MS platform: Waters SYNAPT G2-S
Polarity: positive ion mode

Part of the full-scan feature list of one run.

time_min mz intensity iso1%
10.15 288.165 1.2e3 -
10.15 356.070 1.2e3 -
10.15 129.102 1.0e3 -
10.15 144.048 9.5e2 -
10.15 199.180 5.9e2 -
10.15 206.140 5.1e2 -
10.15 371.063 5.1e2 -
10.15 354.284 4.9e2 -
10.15 126.056 4.5e2 -
10.15 445.261 3.7e2 -
10.15 459.474 3.6e2 -
10.21 206.118 9.4e2 -
10.21 255.089 8.8e2 -
10.21 139.051 7.2e2 -
10.21 138.067 5.6e2 -
10.21 313.184 5.1e2 -
10.21 170.081 5.1e2 -
10.21 343.991 4.6e2 -
10.21 204.086 4.6e2 -
10.21 429.237 3.9e2 -
10.21 217.999 3.6e2 -
10.21 802.242 3.2e2 -
10.21 170.129 3.0e2 -
10.21 152.106 3.0e2 -
10.29 156.962 1.7e3 -
10.29 678.290 1.3e3 -
10.29 837.230 1.3e3 -
10.29 247.165 1.3e3 -
10.29 259.164 1.1e3 -
10.29 189.160 1.1e3 -
10.29 196.097 1.0e3 -
10.29 244.075 1.0e3 -
10.29 116.071 1.0e3 -
10.29 308.184 9.9e2 -
10.29 357.068 7.9e2 -
10.29 166.085 7.6e2 -
10.29 230.139 7.6e2 -
10.29 172.133 6.8e2 -
10.29 367.062 6.3e2 -
10.29 192.887 5.8e2 -
10.29 177.003 5.7e2 -
10.29 138.092 5.2e2 -
10.29 280.095 4.9e2 -
10.29 200.128 4.6e2 -
10.29 126.092 4.3e2 -
10.29 285.334 4.1e2 -
10.29 297.045 3.7e2 -
10.34 380.152 1.5e3 -
10.34 204.123 1.2e3 -
10.34 149.024 1.1e3 -
10.34 381.158 1.1e3 -
10.34 170.977 9.7e2 -
10.34 751.226 7.8e2 -
10.34 219.136 7.8e2 -
10.34 115.087 7.5e2 -
10.34 416.036 6.9e2 -
10.34 268.978 6.6e2 -
10.34 138.951 6.2e2 -
10.34 128.071 6.1e2 -
10.34 512.413 5.7e2 -
10.34 112.087 5.0e2 -
10.34 343.295 4.9e2 -
10.34 311.181 4.9e2 -
10.34 127.073 4.7e2 -
10.34 430.087 4.5e2 -
10.34 306.306 4.4e2 -
10.34 222.134 4.4e2 -
10.34 340.198 4.1e2 -
10.34 468.385 3.4e2 -
10.42 210.113 1.1e3 -
10.42 145.098 1.0e3 -
10.42 316.185 7.4e2 -
10.42 417.035 6.6e2 -
10.42 304.139 6.5e2 -
10.42 293.171 5.3e2 -
10.42 233.077 3.2e2 -
10.48 837.240 9.6e2 -
10.48 800.246 7.9e2 -
10.48 305.156 6.8e2 -
10.48 191.077 4.3e2 -
10.56 173.078 1.1e3 -
10.56 335.166 7.1e2 -
10.56 398.837 5.8e2 -
10.56 349.180 4.8e2 -
10.56 215.126 4.7e2 -
10.56 146.926 4.5e2 -
10.56 164.996 3.6e2 -
10.62 261.130 1.6e3 -
10.62 396.847 1.5e3 -
10.62 422.882 1.5e3 54
10.62 356.912 1.3e3 -
10.62 290.883 1.2e3 -
10.62 356.855 1.2e3 -
10.62 462.816 9.6e2 -
10.62 592.799 7.6e2 -
10.62 332.895 7.6e2 -
10.62 250.891 6.0e2 -
10.62 368.424 3.7e2 -
10.68 342.138 1.7e3 -
10.68 104.993 1.3e3 -
10.68 359.237 8.8e2 -
10.68 253.143 5.2e2 -
10.68 275.108 5.2e2 -
10.68 801.250 4.7e2 -
10.68 511.268 3.4e2 -
10.76 335.126 1.2e3 -
10.76 413.264 1.2e3 -
10.76 364.119 1.1e3 -
10.76 387.086 1.0e3 -
10.76 379.196 7.9e2 -
10.76 337.103 5.9e2 -
10.76 126.092 5.1e2 -
10.76 838.232 4.8e2 -
10.76 179.035 3.2e2 -
10.82 130.087 1.8e3 -
10.82 178.059 1.7e3 -
10.82 379.191 9.8e2 -
10.82 283.017 9.5e2 -
10.82 211.103 9.1e2 -
10.82 229.118 7.8e2 -
10.82 277.191 7.7e2 -
10.82 365.279 6.4e2 -
10.82 441.296 6.1e2 -
10.82 315.178 4.7e2 -
10.82 506.275 4.7e2 -
10.90 203.052 1.6e3 -
10.90 250.127 9.5e2 -
10.90 252.077 8.8e2 -
10.90 538.159 5.7e2 -
10.90 326.963 5.3e2 -
10.90 120.982 4.8e2 -
10.90 206.138 4.4e2 -
10.90 280.189 4.2e2 -
10.96 206.152 1.0e3 -
10.96 721.496 9.0e2 -
10.96 630.322 7.1e2 -
10.96 326.376 5.2e2 -
10.96 195.123 4.8e2 -
10.96 111.092 4.3e2 -
10.96 219.185 3.7e2 -
11.04 331.207 1.3e3 -
11.04 293.083 5.2e2 -
11.04 271.151 5.2e2 -
11.04 503.101 5.0e2 -
11.04 360.026 4.8e2 -
11.04 520.332 3.6e2 -
11.09 250.093 1.2e3 -
11.09 309.216 9.0e2 -
11.09 745.376 7.2e2 111
11.09 351.091 6.4e2 -
11.09 248.161 5.6e2 -
11.09 214.253 5.2e2 -
11.09 170.136 5.1e2 -
11.15 340.159 1.7e3 -
11.15 282.048 1.5e3 -
11.15 195.113 9.1e2 -
11.15 357.062 7.6e2 -
11.15 734.885 7.4e2 -
11.15 225.124 5.8e2 -
11.15 414.268 3.7e2 -
11.23 722.506 7.4e2 -
11.23 689.196 7.0e2 -
11.23 752.230 6.0e2 -
11.23 393.296 6.0e2 -
11.23 309.177 5.6e2 -
11.23 327.077 4.5e2 -
11.23 221.139 4.4e2 -
11.23 223.063 4.1e2 -
11.23 256.116 3.4e2 -
11.29 266.123 1.8e3 -
11.29 612.175 1.8e3 -
11.29 158.082 6.8e2 -
11.29 407.334 4.4e2 -
11.29 225.195 4.4e2 -
11.29 153.860 3.8e2 -
11.29 235.913 3.5e2 -
11.37 663.449 1.3e3 -
11.37 255.134 9.5e2 -
11.37 354.174 6.0e2 -
11.37 326.966 5.9e2 -
11.37 477.297 5.5e2 -
11.37 236.165 5.2e2 -
11.43 356.191 1.1e3 -
11.43 187.145 6.3e2 -
11.43 371.099 5.7e2 -
11.43 180.103 4.8e2 -
11.43 233.916 4.8e2 -
11.43 268.979 4.3e2 -
11.43 217.998 3.3e2 -
11.51 613.180 9.1e2 -
11.51 177.124 7.4e2 -
11.51 371.230 6.2e2 -
11.51 416.034 6.0e2 -
11.51 457.272 5.9e2 -
11.51 415.251 5.1e2 -
11.51 363.310 4.4e2 -
11.51 286.176 4.3e2 -
11.51 231.067 4.2e2 -
11.51 400.218 4.2e2 -
11.51 111.056 3.4e2 -
